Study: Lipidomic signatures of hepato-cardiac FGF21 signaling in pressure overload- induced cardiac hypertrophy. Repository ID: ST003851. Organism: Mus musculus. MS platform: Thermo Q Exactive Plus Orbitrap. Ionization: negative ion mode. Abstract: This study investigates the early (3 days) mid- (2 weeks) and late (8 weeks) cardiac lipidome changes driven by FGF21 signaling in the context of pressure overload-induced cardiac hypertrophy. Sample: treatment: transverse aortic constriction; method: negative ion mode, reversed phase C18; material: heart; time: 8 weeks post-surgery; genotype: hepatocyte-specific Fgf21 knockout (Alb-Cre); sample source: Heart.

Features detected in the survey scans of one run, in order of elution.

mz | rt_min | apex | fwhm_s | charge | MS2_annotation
820.5141 | 5.21 | 2.4e6 | 8 | 1 |
244.8228 | 5.21 | 5.3e5 | 14 | - |
243.8239 | 5.21 | 5.3e5 | 15 | - |
240.8249 | 5.21 | 4.9e5 | 14 | - |
786.5088 | 5.27 | 5.3e7 | 6 | 1 |
886.4338 | 5.27 | 1.6e6 | 4 | 1 |
745.6109 | 5.27 | 5.1e5 | 9 | 1 |
178.8576 | 5.27 | 3.9e5 | 7 | - |
935.4379 | 5.29 | 6.4e5 | 8 | 1 |
180.8584 | 5.29 | 5.1e5 | 7 | - |
962.3891 | 5.29 | 4.2e5 | 4 | 1 |
961.3890 | 5.29 | 3.7e5 | 4 | - |
900.5768 | 5.30 | 6.0e5 | 8 | 1 | C50H82NO8P [M+HCOO]-
850.5609 | 5.31 | 8.6e6 | 8 | 1 | PC 38:6, C46H80NO8P [M+HCOO]-
824.5456 | 5.34 | 2.1e6 | 8 | 1 | PC 36:5, C44H78NO8P [M+HCOO]-
800.5455 | 5.35 | 1.5e6 | 22 | 1 | PC 34:3, C42H78NO8P [M+HCOO]-
846.5297 | 5.35 | 1.1e6 | 8 | 1 |
156.8936 | 5.35 | 5.4e5 | 10 | - |
736.4931 | 5.35 | 3.9e5 | 5 | 1 | PE 36:5, C41H72NO8P [M-H]-
876.5772 | 5.39 | 1.9e6 | 8 | 1 | PC 40:7, C48H82NO8P [M+HCOO]-
760.4929 | 5.39 | 7.3e5 | 7 | 1 | C43H71NO8P-
200.8580 | 5.43 | 1.9e6 | 8 | - |
243.8992 | 5.43 | 1.4e6 | 8 | 1 |
862.5613 | 5.43 | 1.2e6 | 9 | 1 | C47H80NO8P [M+HCOO]-
244.8970 | 5.43 | 5.9e5 | 7 | - |
199.8502 | 5.43 | 5.5e5 | 9 | - |
718.4825 | 5.43 | 3.7e5 | 7 | 1 |
745.5037 | 5.45 | 7.9e6 | 7 | 1 | PG 34:2, C40H75O10P [M-H]-
859.5881 | 5.49 | 4.8e5 | 50 | - |
748.4931 | 5.50 | 6.3e5 | 6 | 1 |
156.8936 | 5.50 | 5.2e5 | 4 | - |
858.5663 | 5.51 | 5.1e5 | 8 | 1 |
843.5931 | 5.51 | 4.1e5 | 41 | - |
188.8866 | 5.53 | 4.8e5 | 42 | - |
172.0967 | 5.53 | 3.9e5 | 75 | 1 |
156.8936 | 5.54 | 5.1e5 | 5 | - |
158.0810 | 5.54 | 4.3e5 | 47 | - |
826.5617 | 5.55 | 1.8e7 | 8 | 1 |
812.5458 | 5.55 | 4.4e5 | 7 | 1 |
159.8926 | 5.58 | 5.4e5 | 5 | - |
744.4985 | 5.60 | 4.3e5 | 6 | - |
325.1848 | 5.63 | 1.1e6 | 99 | - |
762.5088 | 5.65 | 4.8e6 | 7 | 1 | PE 38:6, C43H74NO8P [M-H]-
812.5249 | 5.65 | 2.5e6 | 7 | 1 | PE 42:9, C47H76NO8P [M-H]-
736.4932 | 5.68 | 7.7e5 | 7 | 1 | PE 36:5, C41H72NO8P [M-H]-
244.8228 | 5.68 | 5.8e5 | 13 | - |
200.8580 | 5.69 | 1.7e6 | 14 | - |
246.8236 | 5.69 | 8.6e5 | 13 | - |
240.8250 | 5.69 | 5.1e5 | 13 | 1 |
204.9395 | 5.69 | 4.8e5 | 30 | - |
201.8581 | 5.69 | 4.3e5 | 13 | - |
243.8240 | 5.70 | 6.1e5 | 13 | - |
336.8562 | 5.72 | 4.5e5 | 13 | - |
788.5248 | 5.73 | 3.5e6 | 7 | 1 | PE 40:7, C45H76NO8P [M-H]-
774.5088 | 5.73 | 1.9e6 | 8 | 1 |
243.8992 | 5.75 | 1.4e6 | 13 | 1 |
244.8970 | 5.75 | 9.1e5 | 12 | - |
242.9056 | 5.75 | 8.2e5 | 14 | - |
199.8502 | 5.75 | 6.3e5 | 13 | - |
788.5451 | 5.77 | 7.2e5 | 5 | 1 |
156.8936 | 5.82 | 5.9e5 | 14 | - |
747.5664 | 5.84 | 8.8e6 | 7 | 1 |
201.9399 | 5.86 | 4.6e5 | 48 | - |
850.5608 | 5.88 | 1.5e8 | 8 | 1 | PC 38:6, C46H80NO8P [M+HCOO]-
804.5191 | 5.88 | 3.2e6 | 9 | 1 |
162.8921 | 5.88 | 2.1e6 | 11 | - |
190.8873 | 5.88 | 1.7e6 | 10 | - |
790.5397 | 5.88 | 1.6e6 | 8 | 1 | C45H78NO8P [M-H]-
160.8914 | 5.88 | 1.5e6 | 12 | - |
159.8925 | 5.88 | 1.4e6 | 7 | - |
158.8918 | 5.88 | 1.0e6 | 8 | - |
188.8865 | 5.88 | 1.0e6 | 11 | - |
184.8886 | 5.88 | 9.1e5 | 11 | - |
161.8927 | 5.88 | 8.9e5 | 10 | - |
186.8869 | 5.88 | 6.9e5 | 10 | - |
222.8775 | 5.88 | 6.6e5 | 11 | - |
158.8847 | 5.88 | 6.2e5 | 12 | - |
159.8836 | 5.88 | 5.6e5 | 10 | - |
220.8767 | 5.88 | 5.2e5 | 11 | - |
198.9409 | 5.88 | 4.7e5 | 38 | - |
216.8788 | 5.88 | 4.1e5 | 9 | - |
738.5084 | 5.90 | 6.4e6 | 6 | 1 | PE 36:4, C41H74NO8P [M-H]-
909.5505 | 5.90 | 2.9e6 | 6 | 1 |
156.8935 | 5.90 | 1.3e6 | 8 | - |
187.8877 | 5.90 | 1.1e6 | 9 | - |
161.8843 | 5.90 | 9.7e5 | 12 | - |
164.8942 | 5.90 | 7.1e5 | 13 | - |
192.8894 | 5.90 | 6.8e5 | 10 | - |
189.8879 | 5.90 | 6.2e5 | 11 | - |
155.8857 | 5.90 | 5.6e5 | 10 | - |
219.8779 | 5.90 | 4.4e5 | 9 | - |
163.8864 | 5.90 | 4.3e5 | 9 | - |
563.2274 | 5.92 | 8.6e5 | 4 | 1 |
729.6157 | 5.92 | 4.7e5 | 61 | - |
964.5378 | 5.92 | 4.5e5 | 12 | 1 |
770.5134 | 5.93 | 2.2e7 | 5 | 1 | C45H74NO7P [M-H]-
159.8926 | 5.93 | 1.0e6 | 4 | - |
867.5511 | 5.93 | 5.8e5 | 10 | 1 |
557.2289 | 5.93 | 5.2e5 | 4 | - |
560.2283 | 5.93 | 5.1e5 | 4 | - |
561.2266 | 5.93 | 5.0e5 | 4 | - |
886.4333 | 5.93 | 4.3e5 | 5 | 1 |
830.5352 | 5.94 | 9.5e5 | 8 | 1 |
870.4390 | 5.94 | 7.9e5 | 4 | 1 |
202.9388 | 5.97 | 5.4e5 | 48 | - |
159.8926 | 5.98 | 9.5e5 | 18 | - |
750.5296 | 6.01 | 6.8e5 | 7 | 1 | PC 30:0, C38H76NO8P [M+HCOO]-
204.9395 | 6.01 | 6.1e5 | 22 | - |
876.5768 | 6.07 | 1.4e7 | 8 | 1 |
843.5932 | 6.13 | 4.1e5 | 22 | - |
164.8943 | 6.13 | 3.7e5 | 12 | - |
773.5822 | 6.14 | 8.8e5 | 8 | 1 | SM 36:2;O2, C41H81N2O6P [M+HCOO]-
190.8873 | 6.14 | 6.3e5 | 7 | - |
834.5304 | 6.17 | 1.5e7 | 9 | 1 |
859.5880 | 6.17 | 4.4e5 | 20 | - |
200.8580 | 6.19 | 9.5e5 | 9 | - |
732.4983 | 6.21 | 5.6e5 | 6 | 1 |
180.8584 | 6.21 | 5.5e5 | 12 | - |
246.8236 | 6.21 | 5.4e5 | 8 | - |
240.8249 | 6.21 | 3.8e5 | 8 | - |
244.8228 | 6.21 | 3.7e5 | 8 | - |
776.5450 | 6.22 | 1.1e6 | 12 | 1 |
790.7018 | 6.22 | 5.7e5 | 12 | 1 |
892.5350 | 6.30 | 2.2e6 | 13 | 1 |
985.4753 | 6.30 | 5.1e5 | 6 | 1 |
885.5501 | 6.32 | 4.4e7 | 6 | 1 |
766.5383 | 6.33 | 4.3e5 | 6 | 1 |
762.5085 | 6.34 | 1.3e8 | 8 | 1 |
826.5609 | 6.34 | 3.8e7 | 8 | 1 |
862.4334 | 6.34 | 6.0e6 | 8 | 1 |
940.3890 | 6.34 | 1.4e6 | 8 | 1 |
938.3891 | 6.34 | 1.1e6 | 8 | 1 |
937.3891 | 6.35 | 8.4e5 | 8 | - |
821.5346 | 6.35 | 7.7e5 | 8 | 1 |
934.3898 | 6.35 | 7.2e5 | 8 | 1 |
878.4289 | 6.35 | 4.5e5 | 8 | 1 |
911.5662 | 6.36 | 1.3e6 | 6 | 1 | PI 40:5, C49H85O13P [M-H]-
746.5138 | 6.41 | 5.7e5 | 6 | - | C43H73NO7P-
720.4979 | 6.44 | 9.9e5 | 6 | 1 | C41H72NO7P [M-H]-
852.5765 | 6.45 | 1.2e7 | 10 | 1 |
937.4534 | 6.48 | 4.5e5 | 9 | 1 |
818.5347 | 6.48 | 4.2e5 | 16 | 1 |
788.5245 | 6.51 | 7.1e7 | 7 | 1 | PE 40:7, C45H76NO8P [M-H]-
888.4494 | 6.51 | 3.5e6 | 7 | 1 |
966.4048 | 6.51 | 8.7e5 | 7 | 1 |
964.4045 | 6.51 | 7.6e5 | 7 | 1 |
749.5817 | 6.52 | 9.0e5 | 9 | 1 | SM 34:0;O2, C39H81N2O6P [M+HCOO]-
864.5768 | 6.52 | 7.1e5 | 8 | 1 |
963.4051 | 6.52 | 6.5e5 | 8 | - |
960.4054 | 6.52 | 5.5e5 | 7 | 1 |
861.5501 | 6.54 | 5.9e6 | 6 | 1 |
847.4437 | 6.55 | 1.0e6 | 5 | 1 |
747.5190 | 6.58 | 1.9e7 | 8 | 1 | PG 34:1, C40H77O10P [M-H]-
834.5661 | 6.60 | 1.4e7 | 8 | 1 |
159.8925 | 6.60 | 4.2e5 | 6 | - |
878.5925 | 6.61 | 4.9e5 | 9 | 1 | PC 40:6, C48H84NO8P [M+HCOO]-
802.5612 | 6.63 | 5.9e7 | 10 | 1 |
810.5293 | 6.63 | 8.4e5 | 12 | 1 |
742.5409 | 6.63 | 6.4e5 | 8 | 1 |
752.5498 | 6.64 | 3.0e6 | 8 | 1 |
156.8935 | 6.64 | 5.7e5 | 8 | - |
190.8873 | 6.71 | 6.5e5 | 19 | - |
722.5138 | 6.73 | 7.4e5 | 8 | 1 |
836.5451 | 6.73 | 4.3e5 | 10 | 1 |
161.8844 | 6.74 | 3.9e5 | 46 | - |
159.8926 | 6.75 | 6.2e5 | 15 | - |
814.5402 | 6.76 | 1.1e6 | 7 | 1 | PE 42:8, C47H78NO8P [M-H]-
162.8922 | 6.76 | 8.7e5 | 31 | - |
864.5768 | 6.78 | 5.1e6 | 8 | 1 |
761.5821 | 6.78 | 1.4e6 | 8 | 1 |
848.5454 | 6.79 | 4.7e6 | 10 | 1 |
860.5813 | 6.79 | 1.3e6 | 9 | 1 |
156.8936 | 6.80 | 5.5e5 | 43 | - |
828.5772 | 6.81 | 1.7e7 | 11 | 1 |
738.5090 | 6.81 | 1.0e7 | 7 | 1 |
190.8873 | 6.89 | 6.8e5 | 48 | - |
786.5300 | 6.91 | 7.1e5 | 12 | 1 | PS 36:2, C42H78NO10P [M-H]-
159.8926 | 6.95 | 5.3e5 | 24 | - |
836.5819 | 6.96 | 5.5e6 | 10 | 1 |
764.5248 | 6.99 | 1.3e7 | 11 | 1 | PE 38:5, C43H76NO8P [M-H]-
776.5243 | 6.99 | 1.6e6 | 9 | 1 | PE 39:6, C44H76NO8P [M-H]-
242.9056 | 7.02 | 3.9e5 | 11 | - |
887.5665 | 7.04 | 1.8e6 | 8 | 1 | PI 38:3, C47H85O13P [M-H]-
714.5086 | 7.10 | 8.4e6 | 9 | 1 |
852.5766 | 7.10 | 2.3e6 | 12 | 1 | PC 38:5, C46H82NO8P [M+HCOO]-
790.5400 | 7.10 | 1.3e6 | 9 | 1 | PE 40:6, C45H78NO8P [M-H]-
862.5974 | 7.10 | 5.3e5 | 10 | 1 |
814.4336 | 7.12 | 4.3e5 | 7 | 1 |
1462.0278 | 7.13 | 4.1e5 | 6 | 1 |
924.3943 | 7.16 | 2.0e6 | 8 | 1 |
810.5658 | 7.16 | 1.8e6 | 11 | 1 |
158.9742 | 7.16 | 1.7e6 | 104 | 1 |
922.3944 | 7.16 | 1.6e6 | 7 | 1 |
921.3947 | 7.16 | 1.6e6 | 7 | - |
918.3950 | 7.16 | 1.0e6 | 7 | 1 |
180.8584 | 7.16 | 5.8e5 | 25 | - |
844.4440 | 7.16 | 4.5e5 | 7 | 1 |
746.5140 | 7.17 | 1.2e8 | 8 | 1 |
846.4385 | 7.17 | 9.0e6 | 7 | 1 |
1494.0329 | 7.17 | 2.3e6 | 6 | 1 |
745.6110 | 7.17 | 6.4e5 | 25 | - |
862.4337 | 7.17 | 6.2e5 | 7 | 1 |
895.4428 | 7.19 | 7.9e5 | 12 | 1 |
178.8577 | 7.22 | 4.1e5 | 17 | - |
899.5663 | 7.22 | 3.8e5 | 7 | 1 |
776.5241 | 7.28 | 9.6e6 | 7 | 1 |
824.5455 | 7.28 | 7.6e5 | 12 | 1 |
740.5246 | 7.32 | 6.6e6 | 8 | 1 |
840.5765 | 7.32 | 1.5e6 | 10 | 1 |
872.4549 | 7.35 | 1.5e6 | 8 | 1 |
772.5297 | 7.37 | 3.7e7 | 10 | 1 |
921.4588 | 7.39 | 4.9e5 | 10 | 1 |
177.8588 | 7.39 | 3.8e5 | 25 | - |
325.1847 | 7.41 | 1.3e6 | 68 | 1 |
246.8236 | 7.41 | 8.2e5 | 26 | - |
802.5401 | 7.41 | 6.0e5 | 11 | 1 | C46H77NO8P-
859.5881 | 7.41 | 5.4e5 | 61 | - |
159.8926 | 7.41 | 5.0e5 | 11 | - |
240.8249 | 7.43 | 5.5e5 | 27 | - |
336.8562 | 7.46 | 4.7e5 | 24 | - |
812.5459 | 7.46 | 4.6e5 | 13 | 1 |
201.8581 | 7.47 | 3.7e5 | 27 | - |
748.5298 | 7.52 | 3.4e6 | 8 | 1 | C43H76NO7P [M-H]-
243.8240 | 7.53 | 5.8e5 | 27 | - |
786.5664 | 7.54 | 1.9e6 | 10 | 1 | C43H81NO9P-
242.9056 | 7.54 | 6.4e5 | 16 | - |
812.5823 | 7.54 | 6.1e5 | 13 | 1 | C44H82NO7P [M+HCOO]-
199.8502 | 7.54 | 4.6e5 | 16 | - |
200.8580 | 7.56 | 1.6e6 | 28 | - |
244.8228 | 7.56 | 5.2e5 | 27 | - |
244.8970 | 7.59 | 5.6e5 | 12 | - |
243.8992 | 7.60 | 9.2e5 | 12 | - |
764.5246 | 7.62 | 3.2e6 | 14 | 1 | PE 38:5, C43H76NO8P [M-H]-
816.5772 | 7.63 | 2.3e6 | 7 | 1 | PC 35:2, C43H82NO8P [M+HCOO]-
848.5821 | 7.63 | 4.3e5 | 7 | 1 |
838.5978 | 7.64 | 1.1e6 | 8 | 1 |
774.5463 | 7.64 | 7.3e5 | 8 | 1 |
156.8936 | 7.66 | 5.7e5 | 17 | - |
158.0810 | 7.66 | 4.1e5 | 97 | - |
832.5509 | 7.73 | 1.3e6 | 12 | 1 |
162.8922 | 7.73 | 1.2e6 | 29 | - |
854.5929 | 7.73 | 4.5e5 | 9 | 1 |
158.8918 | 7.75 | 4.8e5 | 60 | - |
192.8894 | 7.75 | 4.5e5 | 50 | - |
161.8928 | 7.75 | 4.4e5 | 61 | - |
222.8776 | 7.75 | 4.2e5 | 56 | - |
722.5135 | 7.77 | 1.2e7 | 8 | 1 |
190.8873 | 7.77 | 1.1e6 | 15 | - |
162.8922 | 7.78 | 1.2e6 | 32 | - |
160.8914 | 7.78 | 7.5e5 | 35 | - |
204.9395 | 7.78 | 7.2e5 | 54 | - |
164.8942 | 7.78 | 5.3e5 | 51 | - |
159.8836 | 7.78 | 4.3e5 | 56 | - |
878.5923 | 7.79 | 1.2e8 | 10 | 1 |
188.8866 | 7.79 | 6.7e5 | 59 | - |
187.8877 | 7.79 | 6.1e5 | 28 | - |
184.8887 | 7.79 | 6.1e5 | 53 | - |
161.8844 | 7.79 | 5.8e5 | 52 | - |
158.8848 | 7.79 | 4.6e5 | 55 | - |
189.8879 | 7.79 | 4.3e5 | 56 | - |
775.5974 | 7.81 | 3.2e6 | 10 | 1 | SM 36:1;O2, C41H83N2O6P [M+HCOO]-
818.5715 | 7.81 | 1.3e6 | 10 | 1 | C47H82NO8P [M-H]-
202.9388 | 7.81 | 5.2e5 | 54 | - |
868.5643 | 7.81 | 4.0e5 | 10 | - |
159.8926 | 7.82 | 8.1e5 | 50 | - |
788.5814 | 7.82 | 6.0e5 | 11 | 1 |
201.9399 | 7.82 | 4.7e5 | 53 | - |
160.8914 | 7.84 | 7.7e5 | 30 | - |
198.9409 | 7.84 | 4.3e5 | 55 | - |
748.5292 | 7.85 | 1.0e7 | 10 | 1 | C43H76NO7P [M-H]-
752.5238 | 7.85 | 1.1e6 | 7 | 1 | PE 37:4, C42H76NO8P [M-H]-
904.6083 | 7.89 | 6.7e5 | 11 | 1 |
156.8935 | 7.93 | 5.6e5 | 6 | - |
760.5292 | 7.95 | 1.2e6 | 10 | 1 | C44H76NO7P [M-H]-
834.7647 | 7.96 | 6.0e5 | 10 | 1 |
778.5613 | 7.97 | 1.5e7 | 11 | 1 |
833.7587 | 7.97 | 4.1e5 | 10 | - |
190.8873 | 8.01 | 6.4e5 | 13 | - |
156.8936 | 8.01 | 5.6e5 | 19 | - |
859.5880 | 8.02 | 4.0e5 | 29 | - |
172.0967 | 8.02 | 3.9e5 | 20 | - |
791.5435 | 8.08 | 1.2e6 | 8 | 1 |
774.5453 | 8.09 | 1.8e6 | 9 | 1 | C45H78NO7P [M-H]-
158.0810 | 8.09 | 4.0e5 | 9 | - |
698.5136 | 8.15 | 4.5e6 | 9 | 1 | C39H74NO7P [M-H]-
187.8877 | 8.15 | 4.5e5 | 24 | - |
802.6172 | 8.16 | 8.9e5 | 10 | 1 |
801.6139 | 8.20 | 1.8e6 | 9 | - |
804.5771 | 8.21 | 4.1e7 | 13 | 1 |
190.8873 | 8.21 | 6.7e5 | 11 | - |
728.5242 | 8.21 | 4.2e5 | 9 | 1 | C40H76NO8P [M-H]-
164.8942 | 8.21 | 3.9e5 | 10 | - |
760.5292 | 8.26 | 4.1e6 | 9 | 1 |
750.5449 | 8.26 | 5.9e5 | 9 | 1 |
158.0810 | 8.26 | 4.4e5 | 13 | - |
582.5107 | 8.32 | 9.9e5 | 7 | 1 |
180.8584 | 8.37 | 4.2e5 | 19 | - |
724.5291 | 8.38 | 1.0e6 | 15 | 1 | C41H76NO7P [M-H]-
963.4238 | 8.40 | 4.4e5 | 14 | - |
854.5919 | 8.41 | 2.9e7 | 11 | 1 | PC 38:4, C46H84NO8P [M+HCOO]-
906.4602 | 8.42 | 6.7e5 | 13 | 1 |
890.4647 | 8.46 | 7.9e6 | 11 | 1 |
968.4201 | 8.46 | 1.8e6 | 13 | 1 |
965.4206 | 8.46 | 1.2e6 | 13 | - |
962.4206 | 8.46 | 9.8e5 | 13 | - |
964.4191 | 8.46 | 6.8e5 | 12 | - |
888.4711 | 8.46 | 3.8e5 | 10 | 1 |
790.5399 | 8.47 | 2.3e8 | 9 | 1 | C45H78NO8P [M-H]-
966.4203 | 8.47 | 1.4e6 | 13 | 1 |
970.4225 | 8.49 | 8.5e5 | 12 | - |
788.5456 | 8.52 | 4.1e5 | 13 | 1 |
816.5554 | 8.53 | 3.0e6 | 8 | 1 | C47H80NO8P [M-H]-
939.4696 | 8.57 | 5.0e5 | 23 | 1 |
159.8925 | 8.57 | 4.5e5 | 8 | - |
156.8934 | 8.57 | 4.0e5 | 10 | - |
880.6081 | 8.58 | 6.1e6 | 11 | 1 |
748.5294 | 8.63 | 1.4e6 | 12 | 1 |
892.6086 | 8.65 | 4.3e5 | 10 | 1 | PC 41:6, C49H86NO8P [M+HCOO]-
775.5503 | 8.68 | 9.4e5 | 12 | 1 |
190.8873 | 8.68 | 6.3e5 | 11 | - |
200.8579 | 8.68 | 4.9e5 | 13 | - |
162.8922 | 8.75 | 8.9e5 | 34 | - |
156.8936 | 8.75 | 6.1e5 | 11 | - |
172.0967 | 8.75 | 4.3e5 | 35 | 1 |
161.8844 | 8.75 | 3.9e5 | 15 | - |
862.5975 | 8.76 | 1.3e6 | 10 | 1 |
187.8878 | 8.78 | 4.3e5 | 30 | - |
830.5930 | 8.79 | 3.4e7 | 11 | 1 | PC 36:2, C44H84NO8P [M+HCOO]-
204.9395 | 8.80 | 5.5e5 | 26 | - |
161.8844 | 8.80 | 4.4e5 | 40 | - |
159.8926 | 8.82 | 5.8e5 | 27 | - |
716.5244 | 8.88 | 1.6e6 | 15 | 1 | PE 34:1, C39H76NO8P [M-H]-
856.6087 | 8.88 | 7.9e5 | 11 | 1 |
892.6084 | 9.02 | 2.1e6 | 12 | 1 | PC 41:6, C49H86NO8P [M+HCOO]-
200.8580 | 9.02 | 8.5e5 | 8 | - |
915.4696 | 9.04 | 6.3e5 | 14 | - |
177.8588 | 9.04 | 4.1e5 | 14 | - |
766.5404 | 9.05 | 5.3e7 | 11 | 1 |
159.8926 | 9.07 | 4.1e5 | 3 | - |
178.8577 | 9.07 | 4.0e5 | 10 | - |
941.4210 | 9.07 | 3.7e5 | 9 | - |
944.4207 | 9.08 | 5.7e5 | 8 | 1 |
942.4206 | 9.08 | 3.9e5 | 8 | 1 |
866.4653 | 9.10 | 2.1e6 | 9 | 1 |
789.6133 | 9.10 | 6.8e5 | 15 | 1 | SM 37:1;O2, C42H85N2O6P [M+HCOO]-
180.8584 | 9.10 | 6.0e5 | 12 | - |
792.5561 | 9.18 | 6.8e6 | 10 | 1 |
243.8240 | 9.25 | 5.9e5 | 23 | 1 |
244.8229 | 9.25 | 5.7e5 | 23 | - |
199.8502 | 9.25 | 5.5e5 | 15 | - |
242.9057 | 9.27 | 6.7e5 | 16 | - |
243.8993 | 9.30 | 1.4e6 | 10 | - |
804.5562 | 9.30 | 1.0e6 | 12 | 1 | C46H80NO8P [M-H]-
244.8971 | 9.31 | 8.8e5 | 10 | - |
240.8250 | 9.31 | 5.4e5 | 23 | - |
864.6138 | 9.31 | 5.1e5 | 12 | 1 | C49H87NO9P-
245.8946 | 9.33 | 5.1e5 | 10 | - |
162.8922 | 9.35 | 8.7e5 | 25 | - |
156.8936 | 9.35 | 5.0e5 | 34 | - |
788.5821 | 9.36 | 1.5e6 | 10 | 1 |
818.5924 | 9.36 | 6.1e5 | 22 | - |
159.8926 | 9.36 | 5.4e5 | 32 | - |
906.6246 | 9.36 | 3.7e5 | 8 | 1 |
172.0968 | 9.37 | 4.1e5 | 21 | - |
880.6084 | 9.42 | 1.9e6 | 13 | - |
881.6117 | 9.46 | 1.0e6 | 13 | 1 |
742.5405 | 9.48 | 1.7e7 | 11 | 1 |
177.8588 | 9.48 | 4.2e5 | 15 | - |
842.4652 | 9.50 | 7.1e5 | 8 | 1 |
856.6080 | 9.52 | 2.1e6 | 14 | 1 | PC 38:3, C46H86NO8P [M+HCOO]-
949.4259 | 9.52 | 8.5e5 | 9 | - |
745.6110 | 9.52 | 7.9e5 | 15 | 1 |
768.5565 | 9.52 | 6.8e5 | 11 | 1 |
178.8577 | 9.52 | 4.4e5 | 15 | - |
212.8486 | 9.52 | 4.1e5 | 8 | - |
764.5823 | 9.52 | 4.0e5 | 21 | 1 | C41H83NO9P-
774.5453 | 9.53 | 7.7e7 | 11 | 1 |
952.4257 | 9.53 | 1.2e6 | 9 | 1 |
946.4261 | 9.53 | 6.1e5 | 10 | - |
729.6161 | 9.53 | 4.2e5 | 14 | 1 |
948.4248 | 9.53 | 3.9e5 | 9 | - |
750.5446 | 9.55 | 7.4e5 | 12 | 1 |
174.8598 | 9.55 | 3.9e5 | 15 | - |
874.4702 | 9.56 | 4.6e6 | 9 | 1 |
950.4257 | 9.56 | 9.0e5 | 10 | 1 |
162.8921 | 9.57 | 6.4e5 | 5 | - |
596.5264 | 9.62 | 1.1e7 | 7 | 1 |
613.5164 | 9.62 | 1.2e6 | 9 | 1 |
180.8584 | 9.62 | 5.7e5 | 16 | - |
800.5607 | 9.63 | 1.4e6 | 10 | 1 | C47H80NO7P [M-H]-
710.5040 | 9.63 | 5.8e5 | 9 | 1 |
923.4745 | 9.63 | 5.6e5 | 17 | - |
158.9743 | 9.65 | 2.2e6 | 305 | 1 |
804.5561 | 9.70 | 5.4e6 | 10 | 1 |
868.6087 | 9.80 | 8.7e5 | 15 | 1 | C47H86NO8P [M+HCOO]-
790.5980 | 9.86 | 5.3e5 | 20 | 1 |
200.8580 | 9.88 | 2.0e6 | 48 | - |
245.8946 | 9.88 | 8.3e5 | 36 | - |
243.8993 | 9.96 | 2.1e6 | 36 | - |
244.8971 | 9.96 | 1.7e6 | 36 | - |
